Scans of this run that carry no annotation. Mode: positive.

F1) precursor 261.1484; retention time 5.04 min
98.977 999
99.978 157
140.002 651
159.031 99
160.052 199
201.067 446
202.097 447
219.921 350
244.125 491
244.210 491

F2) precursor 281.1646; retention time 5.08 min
121.028 33
122.031 33
123.033 33
149.023 541
150.026 775
151.029 999
198.122 21
205.086 29
206.092 77
207.091 186
281.166 299

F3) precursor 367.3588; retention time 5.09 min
88.113 999
89.116 322
285.302 49
317.319 60
322.307 84
335.333 89
349.307 30
349.355 20
367.364 680

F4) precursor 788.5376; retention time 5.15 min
184.072 66
185.073 8
339.292 12
397.297 7
518.305 6
599.504 220
603.542 16
647.500 124
729.524 16
730.534 213
750.522 6
751.498 6
751.530 8
752.514 10
752.549 8
770.481 7
771.525 37
788.531 999

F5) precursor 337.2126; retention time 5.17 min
59.062 999
279.093 28
337.211 524

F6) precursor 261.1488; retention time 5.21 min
98.976 999
99.981 353
140.000 837
159.002 557
159.035 111
160.034 783
201.075 501
261.151 643

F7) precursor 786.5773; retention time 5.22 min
184.073 114
645.478 53
645.514 23
728.522 999
786.574 842

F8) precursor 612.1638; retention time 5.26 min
73.048 25
190.997 25
207.030 86
207.042 39
223.062 230
265.016 35
267.000 94
281.051 877
297.080 541
299.061 147
355.071 792
371.102 42
373.075 80
505.109 43
595.135 223
595.167 18
595.349 18
612.163 999

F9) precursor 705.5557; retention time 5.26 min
163.110 47
179.105 19
184.073 188
185.077 21
203.141 7
219.173 128
470.221 12
520.234 6
576.267 5
632.332 135
632.368 6
678.509 13
687.530 16
688.404 60
688.446 7
703.290 8
705.547 999

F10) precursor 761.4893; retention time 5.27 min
184.072 31
219.174 207
619.470 45
620.477 644
632.336 77
688.401 105
744.467 77
761.495 999

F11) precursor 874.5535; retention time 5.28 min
691.470 916
815.465 999

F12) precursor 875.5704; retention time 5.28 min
691.471 115
692.472 966
815.473 92
816.465 999

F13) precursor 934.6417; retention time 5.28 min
471.238 29
527.299 61
581.244 24
619.292 16
637.302 66
639.420 15
675.357 32
693.348 32
693.380 43
731.422 63
749.430 177
787.482 40
805.495 47
815.461 20
874.472 17
874.547 47
876.550 34
934.637 999

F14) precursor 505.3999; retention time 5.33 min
59.062 207
167.031 25
487.442 16
488.387 43
505.402 999

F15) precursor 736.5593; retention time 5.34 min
184.071 130
197.081 24
595.468 158
678.506 999
719.502 44

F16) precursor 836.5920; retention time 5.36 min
184.072 113
649.518 26
650.523 102
651.527 387
778.539 999
804.558 27

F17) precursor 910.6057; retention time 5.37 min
184.073 59
650.514 24
725.547 999
850.444 31
850.518 38
850.553 53
852.552 970

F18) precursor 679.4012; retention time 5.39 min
59.063 111
184.073 999
185.076 160
621.344 77
677.336 41

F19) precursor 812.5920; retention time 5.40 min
184.073 38
385.276 20
386.277 36
387.281 22
627.528 26
669.487 91
670.490 140
671.496 999
754.538 311

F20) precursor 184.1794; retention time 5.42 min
82.999 189
84.082 113
100.045 12
101.009 37
101.082 12
101.109 308
124.027 107
125.029 27
125.079 41
143.054 118
184.181 999

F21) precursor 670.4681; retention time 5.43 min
119.084 143
385.289 28
413.329 59
519.379 42
533.378 74
653.437 999
653.507 29
670.468 746

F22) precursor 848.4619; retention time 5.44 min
184.073 548
477.168 63
522.351 47
647.496 42
649.515 930
663.532 42
665.525 60
706.545 58
747.513 45
778.528 82
788.560 46
789.484 69
790.532 999
830.560 820
831.531 87

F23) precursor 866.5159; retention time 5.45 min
184.072 182
589.505 27
778.536 142
779.538 999
800.524 30
806.569 163
807.440 86
808.568 97
848.569 34

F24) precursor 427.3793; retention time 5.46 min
57.074 31
71.090 53
81.069 25
88.108 52
93.070 54
111.116 29
121.102 46
139.111 188
185.114 967
297.237 72
315.256 381
367.215 27
383.195 136
410.387 54
410.403 112
410.417 42
410.435 98
427.374 999

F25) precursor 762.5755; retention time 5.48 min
184.072 179
621.486 151
704.522 999
762.579 417

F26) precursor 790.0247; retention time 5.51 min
184.074 458
601.520 362
617.453 140
618.456 80
646.481 62
647.488 39
648.494 135
649.506 48
741.437 93
742.452 113
742.491 31
755.549 32
773.534 49
776.498 37
778.541 999
779.542 812
780.541 53
790.026 273

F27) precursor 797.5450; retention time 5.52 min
184.073 158
385.272 599
386.279 926
450.304 179
459.242 48
526.286 632
527.294 999
550.324 153
595.450 36
595.481 50
602.518 46
624.513 157
625.515 356
683.396 39
738.489 51
765.518 243
778.518 47
778.545 42

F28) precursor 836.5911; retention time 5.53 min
184.073 105
651.533 108
695.504 181
778.540 999

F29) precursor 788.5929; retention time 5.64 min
184.072 152
647.503 999
730.538 985
754.539 25
755.551 28

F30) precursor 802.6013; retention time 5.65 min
203.142 42
219.174 999
220.177 675
619.467 26
729.467 72
743.460 29
785.531 417

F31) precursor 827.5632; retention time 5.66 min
146.982 33
622.491 92
643.471 150
644.474 836
767.464 110
768.468 999
824.901 37

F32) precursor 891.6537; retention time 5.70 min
184.073 79
649.522 58
804.552 999
832.574 29
833.582 117

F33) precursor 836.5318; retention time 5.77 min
341.305 26
651.534 999
695.504 256
836.540 516

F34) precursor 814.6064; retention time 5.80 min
184.072 76
385.269 23
386.277 34
387.278 21
631.471 81
671.503 73
672.505 136
673.509 999
755.467 92
756.553 457
780.556 45
781.556 42

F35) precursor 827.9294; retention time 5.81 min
184.073 816
644.474 316
669.487 114
756.575 170
768.451 234
768.481 171
769.482 130
769.513 81
793.516 83
802.504 75
802.539 130
803.563 150
806.567 890
806.618 154
807.579 999
808.541 150
808.592 282
809.604 100

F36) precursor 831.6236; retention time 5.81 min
86.097 38
124.999 94
184.072 999
184.855 25
184.962 53
185.075 377
520.338 32
521.342 44
551.332 27
648.503 30
828.920 244

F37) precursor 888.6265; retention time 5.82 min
184.072 84
627.534 33
628.538 185
830.569 999
888.620 197

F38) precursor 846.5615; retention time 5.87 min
184.072 14
385.278 10
536.339 15
647.503 124
651.533 395
788.524 125
806.579 9
846.568 999

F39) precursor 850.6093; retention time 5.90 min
184.073 124
647.503 20
651.533 999
695.493 28
792.553 693
832.581 74

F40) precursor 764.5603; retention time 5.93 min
184.072 163
337.274 26
623.503 999
706.539 558

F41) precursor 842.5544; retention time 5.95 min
184.073 36
185.077 10
652.527 7
653.544 29
659.489 26
697.521 15
699.526 55
700.522 43
701.530 211
783.488 33
783.571 46
784.578 359
842.560 999

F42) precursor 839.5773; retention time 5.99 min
654.552 156
697.520 78
698.522 999
781.549 41

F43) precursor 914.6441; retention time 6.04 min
184.074 92
654.555 58
729.582 30
856.585 999
914.650 153

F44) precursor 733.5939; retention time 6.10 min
125.000 47
184.073 999
185.076 328
731.218 69

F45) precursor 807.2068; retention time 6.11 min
86.098 39
125.001 90
184.074 999
185.076 181
496.340 24
804.000 29
804.999 59

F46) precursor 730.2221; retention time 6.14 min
184.073 999
185.077 74
712.590 26

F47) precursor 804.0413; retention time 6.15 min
184.073 751
185.077 36
621.493 42
662.514 31
745.485 92
782.572 503
783.579 999
783.640 22
784.583 469
801.985 39

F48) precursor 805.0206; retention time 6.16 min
125.000 39
184.073 999
185.074 54
621.485 139
622.498 32
623.507 31
717.562 72
745.476 89
746.478 122
782.583 70
783.566 129
783.598 77
784.559 77
784.592 110
785.570 105
785.602 38
786.577 43
805.016 302

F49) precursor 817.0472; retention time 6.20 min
184.075 584
675.524 85
675.553 77
758.566 442
759.576 146
782.570 628
783.575 999
784.574 400
804.557 94
805.560 89
806.550 106
806.575 119
807.549 110
807.585 200
808.583 440
809.571 71
809.595 202
817.054 84

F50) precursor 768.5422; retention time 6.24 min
184.074 26
579.536 235
624.506 13
625.509 252
626.512 151
627.515 630
751.550 18
758.568 17
768.540 999

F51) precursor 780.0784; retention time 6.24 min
125.000 21
146.980 56
184.073 625
185.074 49
186.078 31
575.501 27
597.466 45
597.492 75
623.488 38
624.516 81
625.484 38
638.543 48
721.467 103
758.572 538
759.570 999
759.617 122
760.538 32
760.571 434

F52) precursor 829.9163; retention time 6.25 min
184.070 342
478.316 87
624.503 66
645.479 67
645.495 101
646.496 824
647.487 101
759.552 146
770.457 37
770.498 276
782.560 999
782.595 241
806.540 113
808.599 113
809.573 75
809.605 227

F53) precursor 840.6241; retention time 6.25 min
184.073 46
699.535 999
782.570 496

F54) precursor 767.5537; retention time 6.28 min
624.506 233
625.510 221
626.513 999
758.568 37
759.574 35

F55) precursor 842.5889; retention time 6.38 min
184.072 118
657.570 56
659.504 34
699.532 46
700.538 111
701.540 852
759.568 21
783.490 33
784.584 999

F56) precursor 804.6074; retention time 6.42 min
184.073 660
621.485 203
649.519 806
663.541 50
745.479 233
746.572 999
782.574 50
783.577 38
784.591 57
785.596 45
787.578 63

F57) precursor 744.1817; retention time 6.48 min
184.072 33
575.503 77
601.523 93
602.523 358
603.523 999
726.589 21

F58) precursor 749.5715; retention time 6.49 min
184.073 67
185.078 24
266.284 39
267.287 27
279.268 37
280.271 28
364.261 473
365.265 360
385.274 768
386.278 999
508.283 47
509.285 76
607.509 33
608.512 464
731.513 82
747.145 29

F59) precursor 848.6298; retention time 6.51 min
184.073 132
790.575 999

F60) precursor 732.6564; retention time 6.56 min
86.097 28
125.000 73
184.073 999
185.076 434
714.600 175
730.274 79

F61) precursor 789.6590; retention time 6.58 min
184.073 218
604.543 33
648.507 130
649.529 29
730.495 80
731.605 999

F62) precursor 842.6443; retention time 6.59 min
184.073 100
657.574 35
701.550 501
783.491 20
784.585 999

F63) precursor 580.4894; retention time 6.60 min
109.104 23
123.116 20
211.209 31
229.218 19
243.216 21
261.221 74
283.226 42
285.242 502
309.242 146
311.259 165
335.256 420
337.269 116
339.283 23
339.302 39
545.457 795
562.494 25
563.466 324
580.494 999

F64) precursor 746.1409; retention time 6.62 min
146.982 25
184.073 999
185.076 24
478.324 27
551.504 37
573.486 61
574.488 39
697.474 103
698.485 73
734.568 497
735.573 494

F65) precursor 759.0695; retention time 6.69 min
124.999 22
184.072 999
185.074 66
478.338 27
577.522 33
599.515 22
600.502 35
697.465 32
697.493 32
698.492 31
723.496 49
734.568 242
735.573 215
756.147 32
756.554 314
757.563 300
759.070 186

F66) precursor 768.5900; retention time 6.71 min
184.073 156
627.534 429
760.582 12
768.582 999

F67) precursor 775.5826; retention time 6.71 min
292.300 29
293.305 22
385.274 836
386.278 999
390.277 535
391.281 436
508.282 54
509.286 87
633.523 41
634.528 558
757.539 76
773.071 30

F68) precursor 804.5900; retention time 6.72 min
184.073 147
550.337 6
663.534 147
802.020 8
804.585 999

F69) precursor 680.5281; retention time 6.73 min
133.099 31
135.113 41
175.145 26
213.170 32
215.186 33
261.227 29
293.219 53
311.234 31
335.259 535
337.272 65
385.279 155
607.397 38
645.468 28
645.495 96
663.428 97
663.476 370
663.527 74
680.530 999

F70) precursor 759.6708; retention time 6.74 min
125.000 22
184.074 999
185.076 32
758.162 40

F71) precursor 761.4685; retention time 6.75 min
86.097 41
125.000 101
166.063 21
184.073 999
184.856 33
184.963 59
185.075 383
496.340 26
497.343 36
523.358 22
578.524 28
759.162 176

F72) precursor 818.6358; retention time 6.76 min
184.074 197
677.549 123
760.588 999

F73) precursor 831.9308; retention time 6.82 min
184.072 999
367.206 56
368.196 83
649.538 57
690.544 55
690.571 118
748.599 69
773.494 82
773.525 97
773.615 86
788.456 154
806.584 279
810.583 120
810.617 128
810.642 80
811.615 483
812.628 140
829.565 61

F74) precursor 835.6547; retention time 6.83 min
86.098 35
125.000 84
184.073 999
185.075 388
525.376 36
832.940 213

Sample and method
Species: Mus musculus
Study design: Tibialis anterior muscle from wild type mice and mdx/mTR mice, a model of muscular dystrophy, was profiled by metabolomics and shotgun lipidomics. The two genotype groups (6 mice each) are compared.
Material: tibialis anterior skeletal muscle
Genotype: wild type
Method: positive mode
Project: Metabolomics Workbench ST000753 - GNPS - Comparison of the metabolome and lipidome of wild type and mdx/mTR mice
